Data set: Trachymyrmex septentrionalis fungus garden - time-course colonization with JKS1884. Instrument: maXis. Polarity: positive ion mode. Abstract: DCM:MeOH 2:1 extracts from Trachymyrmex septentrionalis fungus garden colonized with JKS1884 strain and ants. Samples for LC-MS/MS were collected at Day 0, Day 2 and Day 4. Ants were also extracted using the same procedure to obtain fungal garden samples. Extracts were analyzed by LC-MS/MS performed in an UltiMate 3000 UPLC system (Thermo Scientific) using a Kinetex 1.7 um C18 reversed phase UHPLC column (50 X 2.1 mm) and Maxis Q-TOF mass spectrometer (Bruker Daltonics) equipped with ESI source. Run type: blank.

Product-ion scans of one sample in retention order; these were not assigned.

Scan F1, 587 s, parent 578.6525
{"peak_list": [[239.2370, 7], [270.3147, 8], [296.3243, 9], [300.3276, 7], [324.3624, 11], [326.3805, 8], [352.3925, 8], [563.6174, 7], [576.6417, 12], [578.6546, 100]]}

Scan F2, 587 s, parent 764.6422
{"peak_list": [[236.1474, 33], [355.0654, 14], [498.3734, 21], [500.3926, 18], [502.4061, 59], [503.4136, 15], [577.5132, 13], [673.5234, 13], [762.6214, 12], [764.6382, 100]]}

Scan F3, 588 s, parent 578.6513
{"peak_list": [[268.2969, 8], [270.3145, 6], [284.3316, 8], [296.3306, 16], [300.3284, 8], [324.3603, 12], [326.3770, 12], [562.6323, 5], [576.6393, 14], [578.6565, 100]]}

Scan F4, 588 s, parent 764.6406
{"peak_list": [[164.0102, 15], [184.0721, 19], [236.1487, 65], [299.0669, 12], [498.3699, 28], [500.3923, 23], [501.4057, 13], [502.4140, 56], [762.6285, 12], [764.6426, 100]]}

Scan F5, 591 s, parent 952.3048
{"peak_list": [[299.0580, 21], [355.0682, 36], [371.1018, 23], [429.0807, 19], [433.0723, 56], [467.0975, 35], [541.1208, 100], [542.1212, 60], [543.1213, 42], [615.1371, 23]]}

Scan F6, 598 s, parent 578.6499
{"peak_list": [[239.2408, 5], [268.2959, 9], [270.3155, 4], [284.3268, 4], [295.2939, 4], [300.3282, 7], [324.3645, 11], [562.6364, 8], [576.6453, 10], [578.6525, 100]]}

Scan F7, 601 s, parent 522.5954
{"peak_list": [[239.2341, 3], [268.3033, 5], [269.3028, 2], [270.3172, 4], [282.3152, 2], [284.3316, 3], [328.3578, 3], [329.3529, 3], [520.5788, 9], [522.5932, 100]]}

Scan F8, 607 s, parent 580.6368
{"peak_list": [[268.2978, 6], [282.2822, 7], [295.2971, 10], [296.3352, 13], [300.3255, 21], [324.3639, 13], [352.3925, 11], [562.6268, 11], [578.6481, 100], [580.6359, 69]]}

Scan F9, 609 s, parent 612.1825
{"peak_list": [[167.0563, 39], [239.0959, 76], [285.0104, 63], [299.0607, 54], [355.0691, 100], [357.0689, 24], [418.9921, 25], [608.6701, 44], [609.6715, 76], [610.6713, 34]]}

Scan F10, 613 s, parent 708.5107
{"peak_list": [[439.2006, 18], [495.2654, 94], [496.2680, 33], [551.3267, 100], [552.3293, 32], [607.3902, 81], [608.3939, 30], [609.4079, 7], [663.4519, 44], [664.4595, 19]]}

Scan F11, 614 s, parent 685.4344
{"peak_list": [[685.4348, 100]]}

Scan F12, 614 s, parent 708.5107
{"peak_list": [[439.2011, 15], [495.2640, 95], [496.2667, 26], [551.3268, 100], [552.3306, 38], [607.3910, 78], [608.3928, 29], [609.3950, 8], [663.4532, 44], [664.4590, 20]]}

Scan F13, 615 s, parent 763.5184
{"peak_list": [[101.0759, 100], [102.1344, 60], [236.1508, 19], [498.3804, 56], [500.3959, 25], [502.4077, 30], [673.5325, 22], [674.5308, 17], [760.6024, 40], [761.6173, 20]]}

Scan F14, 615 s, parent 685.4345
{"peak_list": [[685.4332, 100]]}

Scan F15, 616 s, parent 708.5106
{"peak_list": [[439.1984, 14], [495.2639, 99], [496.2676, 29], [551.3275, 100], [552.3297, 32], [553.3343, 8], [607.3911, 82], [608.3941, 35], [663.4534, 38], [664.4545, 21]]}

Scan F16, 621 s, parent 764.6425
{"peak_list": [[101.0767, 22], [236.1482, 43], [498.3765, 21], [499.3834, 11], [500.3951, 20], [502.4057, 33], [503.4156, 11], [674.5452, 12], [761.6186, 12], [764.6408, 100]]}

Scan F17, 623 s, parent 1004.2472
{"peak_list": [[299.0605, 22], [355.0708, 45], [356.0700, 30], [357.0682, 33], [361.0254, 19], [371.1010, 26], [372.0979, 16], [373.0961, 24], [431.0896, 16], [1004.2477, 100]]}

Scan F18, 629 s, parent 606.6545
{"peak_list": [[267.2669, 7], [284.2932, 8], [284.3368, 3], [285.3076, 2], [296.3312, 9], [323.3254, 7], [352.3917, 4], [590.6594, 2], [604.6747, 5], [606.6553, 100]]}

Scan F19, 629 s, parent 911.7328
{"peak_list": [[337.2287, 20], [461.3591, 40], [485.3629, 30], [599.4224, 22], [656.4990, 72], [657.5158, 21], [739.5813, 37], [740.5890, 42], [757.5938, 29], [911.7367, 100]]}

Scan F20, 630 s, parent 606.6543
{"peak_list": [[267.2683, 8], [284.2942, 7], [284.3267, 5], [296.3312, 7], [323.3287, 6], [340.3885, 4], [352.3938, 7], [354.3776, 3], [604.6708, 5], [606.6542, 100]]}

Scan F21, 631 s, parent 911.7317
{"peak_list": [[461.3596, 38], [485.3642, 24], [597.4760, 29], [656.4998, 28], [669.5016, 26], [739.5796, 36], [740.5869, 42], [757.6138, 25], [893.7194, 28], [911.7350, 100]]}

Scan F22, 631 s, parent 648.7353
{"peak_list": [[119.9819, 3], [300.2910, 4], [311.3100, 3], [352.3961, 4], [559.3739, 3], [646.5327, 4], [646.7274, 12], [648.7344, 100]]}

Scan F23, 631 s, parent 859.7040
{"peak_list": [[207.0975, 16], [283.0206, 16], [449.2532, 7], [573.3712, 11], [575.4891, 14], [586.4593, 9], [729.5635, 100], [730.5649, 46], [757.5929, 12], [859.7050, 37]]}

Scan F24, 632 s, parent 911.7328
{"peak_list": [[461.3618, 54], [485.3563, 50], [597.4821, 24], [656.4994, 54], [669.5070, 28], [739.5856, 35], [740.5875, 31], [757.5963, 25], [893.7138, 24], [911.7310, 100]]}

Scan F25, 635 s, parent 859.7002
{"peak_list": [[283.0237, 17], [319.2556, 11], [523.4913, 14], [702.5688, 10], [729.5593, 100], [730.5650, 40], [731.5442, 10], [757.5966, 17], [841.6876, 13], [859.6920, 33]]}

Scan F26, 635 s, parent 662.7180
{"peak_list": [[97.1110, 8], [136.0579, 7], [300.3289, 12], [340.3951, 10], [352.3916, 7], [495.2653, 9], [500.0234, 7], [646.6808, 9], [660.7174, 8], [662.7144, 100]]}

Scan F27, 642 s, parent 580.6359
{"peak_list": [[254.2859, 4], [282.3210, 5], [284.3398, 5], [296.3266, 15], [300.3240, 21], [324.3629, 14], [562.6209, 9], [577.6560, 4], [578.6503, 100], [580.6365, 85]]}

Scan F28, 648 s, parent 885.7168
{"peak_list": [[335.2214, 31], [449.2835, 33], [461.3592, 100], [658.5141, 31], [741.5996, 35], [755.5889, 33], [797.6279, 60], [798.6210, 36], [867.7034, 68], [885.7162, 84]]}

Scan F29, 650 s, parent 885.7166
{"peak_list": [[317.2043, 36], [335.2186, 26], [377.2649, 27], [449.2841, 41], [461.3585, 75], [797.6336, 46], [798.6340, 28], [867.7034, 62], [868.7104, 36], [885.7151, 100]]}

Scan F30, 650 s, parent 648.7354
{"peak_list": [[270.1353, 3], [283.3209, 4], [286.3128, 3], [300.3267, 4], [311.1358, 3], [339.3811, 3], [340.3935, 3], [546.6086, 3], [646.7205, 15], [648.7362, 100]]}
